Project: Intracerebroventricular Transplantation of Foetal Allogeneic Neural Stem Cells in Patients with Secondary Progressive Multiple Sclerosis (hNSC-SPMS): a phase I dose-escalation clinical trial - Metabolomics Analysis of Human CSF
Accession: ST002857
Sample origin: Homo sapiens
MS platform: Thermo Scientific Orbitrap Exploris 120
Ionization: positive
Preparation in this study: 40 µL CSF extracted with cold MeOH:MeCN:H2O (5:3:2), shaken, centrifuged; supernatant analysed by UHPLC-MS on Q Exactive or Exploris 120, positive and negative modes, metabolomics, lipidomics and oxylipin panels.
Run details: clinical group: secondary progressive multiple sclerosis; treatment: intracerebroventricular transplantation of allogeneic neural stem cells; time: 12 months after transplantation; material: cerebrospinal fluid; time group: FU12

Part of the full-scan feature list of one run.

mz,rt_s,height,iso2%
852.2300,138,6.0e4,61
415.0368,138,5.7e4,-
429.0888,138,8.1e5,22
182.0092,138,3.9e5,-
244.2271,138,2.4e5,-
299.0617,138,2.1e5,-
110.5205,138,1.3e5,-
479.2406,138,1.2e5,-
491.0859,138,8.9e4,-
248.0589,138,8.1e4,-
857.1860,138,7.9e4,62
322.0777,138,6.5e4,-
510.1679,138,5.5e4,-
365.1937,138,5.1e4,-
315.0931,138,2.3e5,-
83.0605,138,2.0e5,-
225.0429,138,1.1e5,-
260.0182,138,6.9e4,-
509.0740,138,2.4e5,21
355.0700,138,1.6e5,21
99.0138,138,1.1e5,-
618.1017,138,1.1e5,-
503.0660,138,8.6e4,-
317.2088,138,5.7e4,-
276.1595,139,6.4e5,-
347.1830,139,2.8e5,-
473.0400,139,2.2e5,-
325.2010,139,2.0e5,-
451.0580,139,1.3e5,-
253.1798,139,8.0e4,-
691.0446,139,6.5e4,-
468.0844,139,5.7e4,-
917.1530,139,5.6e4,-
406.2929,139,2.0e5,-
292.2246,139,4.6e4,-
485.1128,139,4.5e5,-
289.1411,139,2.4e5,-
304.2248,139,1.3e5,-
427.0888,139,8.8e4,-
480.1574,139,7.2e4,-
361.5580,139,6.0e4,-
357.0493,140,2.3e5,-
359.2405,140,2.1e5,-
404.2772,140,2.0e5,-
186.1852,140,1.6e5,-
354.2852,140,1.6e5,-
364.2847,140,1.2e5,-
317.2281,140,9.6e4,-
372.8818,140,7.1e4,-
440.8693,140,6.5e4,-
644.1902,140,4.4e5,34
113.0711,140,3.6e5,-
124.0871,140,2.9e5,-
649.1455,140,2.1e5,31
595.1374,140,1.8e5,36
304.8943,140,1.6e5,-
368.3160,140,1.2e5,-
371.2405,140,1.2e5,-
610.1846,140,8.3e4,-
972.1645,140,6.1e4,61
653.1249,140,5.5e4,31
328.2176,140,5.4e4,-
407.1831,140,6.9e5,-
429.0888,140,5.8e5,-
390.2980,140,5.1e5,-
251.1279,140,2.0e5,-
455.1597,140,1.5e5,-
350.3054,140,1.3e5,-
332.3312,140,1.1e5,-
393.2613,140,1.0e5,-
717.1329,140,8.2e4,-
336.2511,140,7.5e4,-
716.1937,140,6.5e4,43
382.0713,140,6.3e4,-
555.0795,140,6.2e4,-
225.0430,140,6.1e4,-
671.1268,140,6.0e4,-
178.0685,140,3.4e5,-
449.1639,140,2.6e5,-
319.2244,140,1.6e5,-
709.0916,140,6.9e4,53
309.2061,141,5.0e5,-
198.1852,141,2.1e5,-
171.0950,141,1.8e5,-
294.2639,141,1.0e5,-
99.0138,141,7.0e4,-
442.2590,141,7.2e5,-
397.2010,141,5.7e5,-
388.2823,141,3.0e5,-
440.2433,141,2.6e5,-
255.1930,141,2.0e5,-
470.2902,141,1.2e5,-
263.1279,141,1.2e5,-
366.3003,141,1.1e5,-
435.1569,141,9.9e4,-
197.1536,141,7.3e4,-
320.2561,141,4.3e5,-
280.2635,141,3.4e5,-
431.2980,141,9.9e4,-
209.1536,141,7.4e5,-
124.0871,141,4.7e5,-
83.0605,141,3.4e5,-
387.2718,141,2.8e5,-
926.2474,141,1.3e5,65
101.0712,141,7.9e4,-
382.3164,141,7.4e4,-
90.0084,141,4.6e4,-
343.2455,142,7.8e5,-
338.2902,142,1.3e5,-
939.5962,142,5.8e4,-
579.1057,142,5.7e4,-
113.0711,142,5.4e5,-
294.9390,142,4.2e5,-
931.2035,142,3.8e5,75
277.2374,142,3.7e5,-
294.2639,142,3.0e5,-
249.1850,142,3.0e5,-
211.1094,142,1.3e5,-
472.9022,142,1.2e5,-
319.1880,142,9.0e4,-
98.9844,142,4.7e4,-
80.0495,142,3.2e5,-
103.9555,142,1.5e5,-
330.1805,142,1.2e5,-
488.8726,142,7.0e4,-
312.2298,142,6.9e4,-
145.9792,142,6.0e4,-
340.2612,142,4.7e4,-
235.1693,143,4.8e5,-
219.1955,143,2.7e5,-
790.2485,143,7.5e4,-
355.2844,143,3.1e5,-
487.0921,143,2.8e5,-
381.2613,143,1.3e5,-
762.1811,143,7.7e4,48
745.1544,143,7.7e4,49
835.1237,143,5.7e4,-
278.2479,143,5.1e4,-
407.1832,143,4.9e4,-
647.3925,143,4.8e4,-
296.2585,143,5.9e5,-
204.1383,143,1.8e5,-
277.1800,143,8.1e4,-
188.0005,143,7.3e4,-
335.2194,143,7.2e4,-
918.1536,143,5.7e4,-
836.1246,143,5.0e4,-
349.2350,143,4.8e4,-
124.0871,143,4.3e5,-
357.3000,143,4.3e5,-
637.1092,143,3.1e5,33
83.0605,143,1.9e5,-
339.2894,143,8.6e4,-
375.3107,143,7.5e4,-
632.1540,143,5.1e4,-
113.0711,144,4.5e5,-
465.2801,144,2.7e5,-
101.0712,144,1.0e5,-
838.8387,144,6.8e4,-
533.2678,144,5.2e4,-
365.1361,144,7.1e5,-
369.2248,144,5.9e5,-
417.3453,144,5.7e5,-
498.9015,144,4.1e5,-
443.0313,144,3.9e5,17
135.0030,144,3.7e5,-
415.0873,144,3.3e5,-
388.2824,144,2.8e5,-
433.0757,144,2.1e5,-
270.9777,144,1.9e5,-
634.8765,144,1.7e5,-
741.1960,144,1.7e5,49
702.8640,144,1.5e5,-
427.0680,144,1.2e5,-
547.0700,144,1.0e5,-
770.8516,144,9.9e4,-
420.8851,144,9.3e4,-
396.0704,144,8.9e4,-
375.0950,144,6.8e4,-
431.9173,144,5.9e4,-
600.9883,144,5.7e4,-
300.0784,144,5.5e4,-
393.1053,144,5.1e4,-
683.0446,144,4.9e4,-
167.0554,144,7.2e5,8
298.0820,144,5.4e5,-
406.1386,144,4.4e5,19
149.0449,144,3.9e5,-
190.0714,144,3.2e5,-
465.0133,144,1.6e5,-
261.1309,144,8.8e4,-
242.5324,144,7.7e4,-
833.6512,144,6.8e4,-
906.8264,144,5.8e4,-
168.0550,144,5.7e4,-
322.2717,144,5.7e4,-
434.1697,144,4.9e4,-
463.2644,144,4.1e5,-
209.1536,144,1.4e5,-
599.2397,144,1.3e5,-
